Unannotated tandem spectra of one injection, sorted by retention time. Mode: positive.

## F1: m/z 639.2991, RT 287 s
m/z 639.3024  100 | 636.3901  41 | 225.0739  37 | 637.3884  28 | 637.3323  27 | 223.0974  25 | 307.1132  25 | 256.1068  24 | 407.2949  24 | 623.4119  24 | 272.1265  22 | 411.2310  22 | 433.1773  22 | 467.2298  22.

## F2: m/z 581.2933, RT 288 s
m/z 581.2936  100 | 579.3473  62 | 579.2780  28 | 395.2065  23 | 168.0913  23 | 376.1669  22 | 393.1971  22 | 503.3106  22 | 565.3423  22 | 149.0608  22 | 579.2277  22 | 436.3260  21 | 86.0964  20 | 107.0878  20.

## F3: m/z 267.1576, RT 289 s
m/z 267.1538  100 | 255.1243  43 | 184.0589  40 | 251.2079  40 | 231.1709  34 | 177.1277  33 | 251.1660  33 | 113.0588  29 | 223.1215  29 | 250.2052  29 | 154.0944  28 | 190.1304  28 | 150.1376  27 | 159.1134  27.

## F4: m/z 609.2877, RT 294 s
m/z 609.2863  100 | 607.3068  13 | 435.2080  10 | 279.1523  10 | 277.1448  9 | 221.1594  9 | 125.0956  8 | 437.2251  8 | 441.2485  8 | 607.4064  8 | 172.1067  8 | 369.2200  8 | 437.2603  8 | 499.2177  8.

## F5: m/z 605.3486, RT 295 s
m/z 275.1452  100 | 265.1587  99 | 414.2450  99 | 603.3553  88 | 587.3409  76 | 588.2861  71 | 229.1224  70 | 602.3817  67 | 569.3090  64 | 570.3443  62 | 97.0999  61 | 228.1227  56 | 268.2084  56 | 407.2067  56.

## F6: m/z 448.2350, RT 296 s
m/z 133.0645  100 | 297.1387  57 | 231.1247  52 | 279.1182  34 | 431.2249  34 | 273.1758  32 | 440.2455  24 | 147.0835  24 | 175.0717  24 | 227.1644  23 | 154.0993  22 | 431.2910  22 | 261.1458  21 | 429.7085  21.

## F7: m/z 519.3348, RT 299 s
m/z 517.2951  100 | 373.1914  59 | 360.9405  53 | 371.8346  52 | 337.1032  51 | 95.0469  49 | 246.0581  49 | 361.2054  48 | 516.7766  48 | 416.1853  47 | 149.0974  45 | 199.1033  45 | 243.1304  45 | 335.2192  45.

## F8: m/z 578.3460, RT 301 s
m/z 578.3420  100 | 229.1290  93 | 213.1109  87 | 395.2093  79 | 225.1074  73 | 237.1164  68 | 157.0879  64 | 215.1537  64 | 227.1474  62 | 355.2319  62 | 207.0995  61 | 193.1224  59 | 403.2205  59 | 404.2112  59.

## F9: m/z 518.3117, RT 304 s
m/z 164.0932  100 | 515.2738  95 | 239.1355  87 | 429.7463  87 | 482.2788  87 | 246.1491  80 | 223.0921  78 | 153.0901  75 | 184.0970  75 | 225.1432  75 | 265.1669  75 | 314.1301  75 | 493.2655  75 | 99.0451  72.

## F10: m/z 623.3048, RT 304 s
m/z 623.3054  100 | 435.1983  17 | 211.0952  13 | 209.0760  12 | 437.2149  10 | 438.2175  9 | 227.1285  7 | 621.3688  7 | 229.1323  6 | 425.2587  6 | 251.1297  6 | 329.2381  6 | 210.9305  5 | 621.4040  5.

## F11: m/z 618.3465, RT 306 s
m/z 227.1306  100 | 583.3124  78 | 413.2156  75 | 397.2278  62 | 584.3169  61 | 601.3187  52 | 455.2771  48 | 320.1663  44 | 398.2247  44 | 395.2003  43 | 419.2493  40 | 601.3621  38 | 602.3383  38 | 100.0485  37.

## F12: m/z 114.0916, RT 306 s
m/z 114.0908  100 | 97.0848  16.

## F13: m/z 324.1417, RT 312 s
m/z 324.1423  100 | 123.1153  16 | 155.0319  11 | 287.1682  11 | 155.0526  8 | 125.0985  8 | 243.0870  8 | 268.0945  8 | 95.0877  8 | 164.1082  8 | 211.0485  8 | 279.1426  8 | 121.1235  7 | 164.1388  7.

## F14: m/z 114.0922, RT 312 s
m/z 114.0916  100 | 114.0562  12.

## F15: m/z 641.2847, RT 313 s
m/z 641.2853  100 | 453.1776  49 | 471.1874  32 | 639.3307  27 | 263.0766  23 | 228.1301  23 | 227.1271  21 | 638.3225  20 | 245.0650  19 | 455.1910  18 | 302.1465  18 | 472.1872  17 | 335.2134  17 | 301.0888  16.

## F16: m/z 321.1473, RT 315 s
m/z 305.2077  100 | 321.1465  96 | 151.0761  94 | 125.0964  78 | 136.0557  75 | 309.1378  75 | 162.1371  73 | 236.1206  67 | 303.2348  67 | 163.1581  63 | 186.1018  63 | 221.1153  63 | 181.0615  61 | 218.0668  61.

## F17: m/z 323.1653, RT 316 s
m/z 323.1635  100 | 176.0843  30 | 185.0946  26 | 321.2082  24 | 91.0590  21 | 202.0986  20 | 133.0653  20 | 243.1009  19 | 177.0895  19 | 209.0972  16 | 255.0542  15 | 260.1715  14 | 259.1697  13 | 224.0832  13.

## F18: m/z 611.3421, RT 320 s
m/z 611.3432  100 | 459.3146  30 | 409.2301  23 | 609.3313  23 | 175.1189  23 | 249.1642  23 | 107.0491  22 | 119.0941  22 | 130.0902  22 | 387.1627  22 | 609.2924  22 | 339.2611  20 | 379.1793  20 | 423.2610  20.

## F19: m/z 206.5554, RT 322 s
m/z 105.0327  100 | 105.0106  45 | 196.1193  39 | 197.0151  33 | 105.0678  33 | 195.0498  21 | 160.9900  19 | 179.0041  19 | 202.0169  17 | 182.9934  13.

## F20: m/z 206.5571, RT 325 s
m/z 105.0343  100 | 197.0124  26 | 195.0496  23 | 160.9941  21 | 125.0963  13 | 178.9986  10 | 106.0354  10 | 204.0285  10 | 149.0950  8.

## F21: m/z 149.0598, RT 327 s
m/z 149.0603  100 | 105.0344  12.

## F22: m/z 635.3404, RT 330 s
m/z 635.3408  100 | 633.3585  33 | 249.1089  12 | 365.2204  12 | 632.3779  11 | 193.0909  10 | 375.2177  10 | 337.1009  9 | 387.2518  9 | 597.3843  8 | 362.1825  8 | 240.1894  8 | 245.1477  7 | 448.2310  7.

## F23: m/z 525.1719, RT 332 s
m/z 525.1747  100 | 360.2745  9 | 523.3350  6 | 523.3009  5 | 229.1466  5 | 221.1552  4 | 201.1655  4 | 209.1462  4 | 227.1853  4 | 365.1978  4 | 149.0633  4 | 263.0867  4 | 522.1730  4 | 127.0595  4.

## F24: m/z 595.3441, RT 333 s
m/z 593.3347  100 | 595.3447  94 | 183.0969  48 | 215.1445  39 | 123.0444  35 | 177.0880  35 | 195.1442  35 | 409.2549  34 | 342.1494  31 | 219.1384  30 | 275.1234  30 | 161.1015  29 | 209.1137  29 | 202.0845  28.

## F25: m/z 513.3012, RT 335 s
m/z 513.3033  100 | 467.2607  49 | 468.2675  30 | 511.3326  30 | 401.2238  23 | 495.3229  22 | 305.1729  21 | 251.1576  20 | 97.0671  19 | 254.1775  19 | 344.2268  19 | 115.0752  19 | 143.1113  19 | 217.1444  19.

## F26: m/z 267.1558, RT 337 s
m/z 267.1569  100 | 249.2270  23 | 249.1450  19 | 191.0821  15 | 127.0733  14 | 221.1601  13 | 217.0391  12 | 195.1085  11 | 233.1955  11 | 249.2553  10 | 135.0821  9 | 209.1200  9 | 113.0569  9 | 220.1336  8.

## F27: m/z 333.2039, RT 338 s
m/z 149.0607  100 | 264.0930  50 | 202.1219  42 | 115.1117  34 | 322.2758  34 | 137.9604  32 | 150.0647  32 | 259.1710  32 | 281.1031  32 | 105.0312  31 | 235.1001  31 | 314.1939  31 | 331.3045  30 | 95.0432  28.

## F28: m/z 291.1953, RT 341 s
m/z 291.1931  100 | 227.0897  79 | 277.1801  75 | 275.2008  73 | 247.2188  71 | 99.0490  67 | 99.0767  62 | 264.1957  60 | 221.1214  54 | 284.1796  54 | 137.0611  52 | 164.1084  52 | 209.1091  52 | 206.1020  50.

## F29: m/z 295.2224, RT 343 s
m/z 295.2245  100 | 169.1259  28 | 281.0858  28 | 97.1004  26 | 111.1065  26 | 237.2143  26 | 251.0723  23 | 279.2372  23 | 277.2152  22 | 205.1594  21 | 278.2251  20 | 219.2034  19 | 241.2030  19 | 259.2026  18.

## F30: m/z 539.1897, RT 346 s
m/z 539.1899  100 | 523.3530  10 | 227.1291  9 | 537.1605  9 | 286.1737  8 | 363.1917  8 | 210.1210  7 | 228.1351  7 | 163.1157  7 | 169.1700  7 | 188.1230  7 | 463.2102  7 | 161.0915  7 | 225.1132  7.

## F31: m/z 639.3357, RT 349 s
m/z 639.3337  100 | 637.3584  28 | 465.2414  22 | 157.1029  14 | 95.0891  14 | 395.1777  14 | 343.2340  14 | 527.2789  14 | 109.1006  12 | 153.0926  12 | 179.1375  12 | 257.1774  12 | 373.6578  12 | 387.1782  12.

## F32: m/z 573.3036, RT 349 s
m/z 313.2757  100 | 239.2371  36 | 555.2924  32 | 314.2810  31 | 371.2420  30 | 556.2939  25 | 228.1323  25 | 109.1006  22 | 319.1622  22 | 169.2039  21 | 126.1389  21 | 150.1037  21 | 571.7925  21 | 263.1434  20.

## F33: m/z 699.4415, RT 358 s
m/z 699.4456  100 | 697.4075  14 | 696.4028  11 | 255.1789  7 | 511.3443  7 | 398.1723  7 | 448.3098  6 | 83.0529  6 | 215.0895  6 | 111.0836  6 | 665.3961  6 | 137.1259  5 | 266.2234  5 | 414.0843  5.

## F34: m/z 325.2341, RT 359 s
m/z 325.2344  100 | 175.1406  21 | 125.1433  20 | 243.1495  20 | 280.1688  18 | 127.0710  16 | 282.1791  16 | 307.2433  16 | 291.1356  16 | 158.1605  15 | 240.1436  15 | 263.0453  15 | 306.2387  15 | 307.1909  15.

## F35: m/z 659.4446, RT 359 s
m/z 453.3298  100 | 297.2104  58 | 657.4138  55 | 163.1106  54 | 613.4003  50 | 220.1453  49 | 365.1987  48 | 497.3253  44 | 623.4298  44 | 657.3397  44 | 109.1027  43 | 624.4326  43 | 145.1028  40 | 269.1579  40.

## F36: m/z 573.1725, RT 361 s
m/z 573.1766  100 | 365.1317  9 | 227.1261  7 | 554.3220  7 | 242.1193  7 | 232.1136  6 | 235.1820  6 | 445.2405  6 | 571.3000  6 | 93.0711  6 | 153.0924  6 | 451.1483  6 | 99.0469  5 | 233.0686  5.

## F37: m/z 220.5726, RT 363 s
m/z 105.0342  100 | 215.0228  61 | 161.0953  54 | 209.0641  53 | 216.0218  42 | 198.0099  32 | 161.1774  30 | 203.1114  29 | 204.0967  28 | 200.0655  27 | 112.9910  25 | 179.0000  25 | 197.0110  25 | 133.1008  24.

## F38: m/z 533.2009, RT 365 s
m/z 362.1283  100 | 163.0761  36 | 399.1107  31 | 363.1343  24 | 522.1568  21 | 105.0360  21 | 530.3419  17 | 301.1109  14 | 504.1497  14 | 173.0777  13 | 521.1460  13 | 503.1401  12 | 245.1377  11 | 259.2156  11.

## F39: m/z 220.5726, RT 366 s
m/z 105.0331  100 | 163.0762  43 | 209.0719  28 | 215.0299  26 | 216.0311  25 | 217.0069  24 | 151.0764  23 | 178.9979  23 | 161.0969  20 | 163.0236  20 | 218.0673  20 | 163.0516  16 | 106.0377  16 | 197.0103  16.

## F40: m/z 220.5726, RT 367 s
m/z 105.0341  100 | 215.0247  55 | 163.0803  47 | 197.0131  37 | 163.1102  28 | 209.0657  26 | 184.0108  24 | 160.9788  23 | 206.0480  23 | 151.0349  23 | 178.9804  21 | 178.9997  21 | 106.0419  20 | 201.1831  20.

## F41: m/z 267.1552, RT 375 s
m/z 267.1540  100 | 249.1953  31 | 249.1450  24 | 185.1874  23 | 153.0929  22 | 242.1907  20 | 251.2523  19 | 216.9919  18 | 220.1392  18 | 249.2204  18 | 127.0934  14 | 231.1469  13.

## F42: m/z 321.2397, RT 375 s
m/z 321.2408  100 | 319.2260  45 | 141.0958  32 | 95.0839  28 | 277.2230  25 | 141.1621  23 | 296.1640  23 | 303.1967  22 | 159.1110  21 | 229.0535  21 | 275.1809  20 | 222.1530  19 | 173.1563  16 | 302.2127  16.

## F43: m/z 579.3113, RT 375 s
m/z 579.3110  100 | 577.3239  50 | 267.1562  45 | 380.2105  38 | 393.2181  37 | 391.2110  36 | 147.1198  33 | 416.7381  31 | 341.1078  30 | 209.0772  28 | 149.1023  27 | 301.1511  27 | 163.1122  27 | 183.1144  27.

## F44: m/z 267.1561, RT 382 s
m/z 267.1545  100 | 127.1202  24 | 243.1336  24 | 85.0960  24 | 133.1009  20 | 193.1575  20 | 207.1323  16 | 165.1943  15 | 249.1542  14.

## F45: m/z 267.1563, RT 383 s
m/z 267.1557  100 | 169.1667  29 | 81.0358  26 | 136.1156  24 | 251.1786  23 | 230.1600  22 | 264.0915  22 | 228.2274  20 | 251.1534  20 | 154.0914  9.

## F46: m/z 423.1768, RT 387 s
m/z 423.1795  100 | 301.1387  34 | 218.1051  26 | 353.0467  25 | 143.0612  23 | 403.3265  23 | 111.1171  22 | 139.1110  21 | 293.2341  21 | 407.2756  21 | 101.0608  20 | 173.1510  20 | 179.1106  19 | 234.2272  19.

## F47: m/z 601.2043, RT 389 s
m/z 601.2059  100 | 381.0990  13 | 479.1721  11 | 233.0788  10 | 381.0654  9 | 498.7873  7 | 155.0949  6 | 149.1049  6 | 319.2151  6 | 100.0484  6 | 89.0597  6 | 113.1331  6 | 298.1449  5 | 359.1876  5.

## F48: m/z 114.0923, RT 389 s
m/z 114.0923  100 | 97.0828  27 | 90.1909  5.

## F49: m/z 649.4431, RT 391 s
m/z 649.4445  100 | 647.4144  57 | 223.1064  37 | 383.2568  34 | 379.1625  33 | 177.0958  32 | 491.3137  32 | 125.0205  31 | 213.1539  31 | 647.4493  30 | 215.1385  29 | 549.3112  29 | 145.1024  28 | 217.0854  28.

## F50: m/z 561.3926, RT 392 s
m/z 561.3942  100 | 558.3435  18 | 227.1239  17 | 278.1546  17 | 393.1281  17 | 207.1719  16 | 559.3536  16 | 113.0564  16 | 115.0407  16 | 441.2312  16 | 183.2084  15 | 96.0629  15 | 185.1218  15 | 329.1678  14.

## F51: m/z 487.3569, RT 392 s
m/z 487.3580  100 | 485.3371  27 | 211.1291  18 | 375.2285  18 | 399.2443  18 | 253.1427  17 | 139.0754  16 | 151.0806  16 | 263.2445  16 | 305.1581  16 | 485.3016  16 | 147.1194  15 | 188.1116  15 | 215.1090  15.

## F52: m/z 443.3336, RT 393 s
m/z 443.3338  100 | 137.0642  12 | 109.1024  11 | 235.1481  10 | 265.2551  10 | 441.3191  10 | 187.1060  10 | 292.2284  10 | 221.0438  9 | 97.0630  9 | 125.0984  9 | 219.1382  9 | 234.1841  9 | 115.0579  9.

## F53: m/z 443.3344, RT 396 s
m/z 443.3374  100 | 407.3083  13 | 133.1034  12 | 89.0617  12 | 175.1195  11 | 254.1525  11 | 331.2175  11 | 264.2191  10 | 363.2946  10 | 406.3122  10 | 419.6875  10 | 441.2950  10 | 286.2583  10 | 289.2581  10.

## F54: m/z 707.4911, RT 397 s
m/z 707.4904  100 | 704.5441  9 | 184.0706  8 | 325.0304  8 | 705.4630  6 | 141.0981  6 | 421.2018  6 | 506.2063  6 | 179.1399  6 | 491.3076  6 | 333.1843  6 | 421.2304  6 | 528.1567  6 | 689.3785  6.

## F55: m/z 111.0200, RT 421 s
m/z 109.0254  100 | 88.0238  85 | 106.0127  68 | 86.9428  59.

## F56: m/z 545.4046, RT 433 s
m/z 545.4014  100 | 267.2275  26 | 273.2346  24 | 401.2327  23 | 249.1129  23 | 383.2929  23 | 215.0333  22 | 243.1611  21 | 283.1591  21 | 503.3417  21 | 256.0887  20 | 309.1721  20 | 349.2842  20 | 246.8550  19.

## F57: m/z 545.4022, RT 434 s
m/z 545.3979  100 | 543.3601  26 | 323.3051  19 | 210.1407  18 | 328.2077  18 | 101.0726  18 | 201.1907  17 | 245.1870  17 | 397.0591  17 | 542.7772  16 | 249.1507  15 | 97.0649  15 | 163.1451  15 | 173.1532  14.

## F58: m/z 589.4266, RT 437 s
m/z 589.4307  100 | 411.3889  18 | 570.4159  15 | 195.1108  14 | 586.4655  14 | 426.3217  13 | 150.0936  12 | 107.0900  12 | 109.0609  11 | 360.2030  11 | 395.2916  11 | 425.7257  11 | 569.4175  11 | 191.1174  11.

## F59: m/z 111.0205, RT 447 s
m/z 97.0277  100.

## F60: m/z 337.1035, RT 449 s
m/z 337.1029  100 | 133.1034  20 | 259.0811  16 | 177.1334  14 | 335.1542  13 | 151.0690  12 | 125.0765  11 | 320.2804  10 | 274.0064  10 | 314.0031  10 | 335.1908  9 | 334.1523  8 | 335.2745  8 | 129.0678  3.

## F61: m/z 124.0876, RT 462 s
m/z 124.0862  100 | 105.9557  22.

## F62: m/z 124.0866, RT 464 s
m/z 124.0861  100 | 96.0593  19.

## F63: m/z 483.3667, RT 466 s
m/z 483.3665  100 | 97.0989  54 | 210.0863  32 | 125.0939  30 | 143.1112  27 | 227.1320  26 | 249.0914  26 | 171.1000  24 | 481.3683  23 | 189.1268  21 | 307.1033  21 | 240.2359  21 | 251.1859  21 | 137.1287  20.

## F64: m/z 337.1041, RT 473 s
m/z 337.1036  100 | 238.1264  12 | 320.1875  9 | 98.9638  9 | 116.1137  9 | 263.1033  9 | 335.3400  8 | 101.0449  7 | 335.1850  7 | 319.1905  7.

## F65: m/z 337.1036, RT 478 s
m/z 337.1042  100 | 277.0732  15 | 126.1430  14 | 251.2329  14 | 319.2325  14 | 276.0433  11 | 185.1274  10 | 217.1118  3.

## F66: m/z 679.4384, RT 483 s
m/z 679.4361  100 | 677.4476  25 | 197.0972  17 | 351.1886  16 | 307.1339  16 | 133.1029  14 | 649.2058  13 | 184.0747  13 | 423.2021  12 | 491.3225  12 | 646.4586  12 | 215.1471  12 | 383.7790  12 | 638.5837  12.

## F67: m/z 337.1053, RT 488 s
m/z 337.1063  100 | 335.1904  25 | 320.2552  9.

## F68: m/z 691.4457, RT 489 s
m/z 233.1733  100 | 173.1527  47 | 506.3552  45 | 387.2678  39 | 687.8367  37 | 653.4668  36 | 175.1393  34 | 503.3382  34 | 483.3651  33 | 267.1694  31 | 380.2767  31 | 416.2912  31 | 689.4978  31 | 417.2669  30.

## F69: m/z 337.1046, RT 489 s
m/z 337.1042  100 | 318.8843  16 | 290.2305  14 | 335.2266  12 | 335.1865  10 | 290.1322  9.

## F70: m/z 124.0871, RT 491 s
m/z 124.0869  100 | 107.0549  10.

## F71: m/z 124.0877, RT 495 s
m/z 124.0863  100 | 97.0748  8.

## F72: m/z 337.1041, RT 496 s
m/z 337.1050  100 | 298.3051  37 | 335.1679  23 | 335.2007  18 | 256.7266  5.

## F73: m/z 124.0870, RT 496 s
m/z 124.0863  100 | 123.0949  21.

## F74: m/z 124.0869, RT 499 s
m/z 124.0861  100 | 121.9030  12.

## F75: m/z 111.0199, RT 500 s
m/z 98.9617  100.

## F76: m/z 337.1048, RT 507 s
m/z 337.1067  100 | 198.1832  15 | 321.3364  13 | 331.0147  12 | 317.2264  11 | 196.8621  10 | 274.0164  10 | 335.1856  9 | 335.2237  8.

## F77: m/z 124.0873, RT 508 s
m/z 124.0873  100 | 124.0388  34 | 123.0954  14 | 123.9654  13.

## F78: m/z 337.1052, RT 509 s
m/z 337.1058  100 | 312.1634  12 | 259.1578  11 | 335.1903  11 | 295.1675  10 | 335.1247  9 | 335.2778  9 | 303.3076  9 | 190.9057  8 | 283.0559  8 | 285.2783  8 | 106.0396  8 | 214.0129  7 | 321.3322  7.

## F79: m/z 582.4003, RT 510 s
m/z 582.3986  100 | 173.1533  12 | 387.2444  11 | 580.4171  11 | 116.0750  9 | 580.2709  9 | 115.1117  9 | 214.1586  9 | 543.3806  9 | 117.0899  8 | 233.1764  8 | 302.2161  8 | 387.2758  8 | 243.1706  8.

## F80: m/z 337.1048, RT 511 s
m/z 337.1034  100 | 335.1789  21 | 262.9607  17 | 255.2419  15 | 321.3175  12 | 130.0899  11 | 215.0159  11 | 300.8947  11 | 110.0614  11 | 212.2101  10 | 97.0983  9 | 334.8290  8 | 335.1315  7.

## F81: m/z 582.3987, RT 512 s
m/z 582.4016  100 | 173.1543  24 | 116.1192  19 | 429.2808  12 | 580.4204  11 | 115.1114  9 | 267.1561  9 | 95.0857  8 | 243.1738  8 | 447.3164  8 | 407.1987  8 | 571.9092  8 | 261.0942  8 | 331.2103  8.

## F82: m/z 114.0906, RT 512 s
m/z 114.0915  100 | 96.0787  13.

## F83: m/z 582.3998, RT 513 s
m/z 582.3991  100 | 173.1515  19 | 572.4678  10 | 301.2275  10 | 173.9615  9 | 117.0941  8 | 295.0508  8 | 365.1409  8 | 552.4010  8 | 303.8382  8 | 342.7870  8 | 115.1050  7 | 115.1236  7 | 574.3848  7.

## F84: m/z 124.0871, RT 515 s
m/z 124.0866  100 | 123.0863  13.

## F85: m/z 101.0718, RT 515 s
m/z 101.0709  100.

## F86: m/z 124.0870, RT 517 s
m/z 124.0870  100 | 107.0592  8.

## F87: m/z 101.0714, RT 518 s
m/z 101.0713  100 | 100.1160  27 | 100.5029  22.

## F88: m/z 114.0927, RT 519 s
m/z 114.0922  100 | 96.0728  7.

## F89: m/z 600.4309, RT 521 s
m/z 173.1539  100 | 115.1113  24 | 117.0919  19 | 231.2020  19 | 175.1434  16 | 233.1756  15 | 598.4633  14 | 118.0963  13 | 159.1361  12 | 115.0752  11 | 289.2401  10 | 177.1491  9 | 429.2812  8 | 408.2851  8.

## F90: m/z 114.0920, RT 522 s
m/z 114.0924  100 | 113.0694  25.

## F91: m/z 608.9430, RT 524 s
m/z 173.1560  100 | 115.1115  77 | 231.1952  47 | 87.0601  43 | 127.0732  43 | 183.0985  42 | 117.0912  41 | 243.1698  41 | 100.0843  38 | 312.3466  38 | 597.9409  38 | 608.9423  38 | 272.1978  37 | 536.2105  37.

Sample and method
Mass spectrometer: maXis
Sample: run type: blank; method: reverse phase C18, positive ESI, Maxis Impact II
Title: Lululemon clothes study
Repository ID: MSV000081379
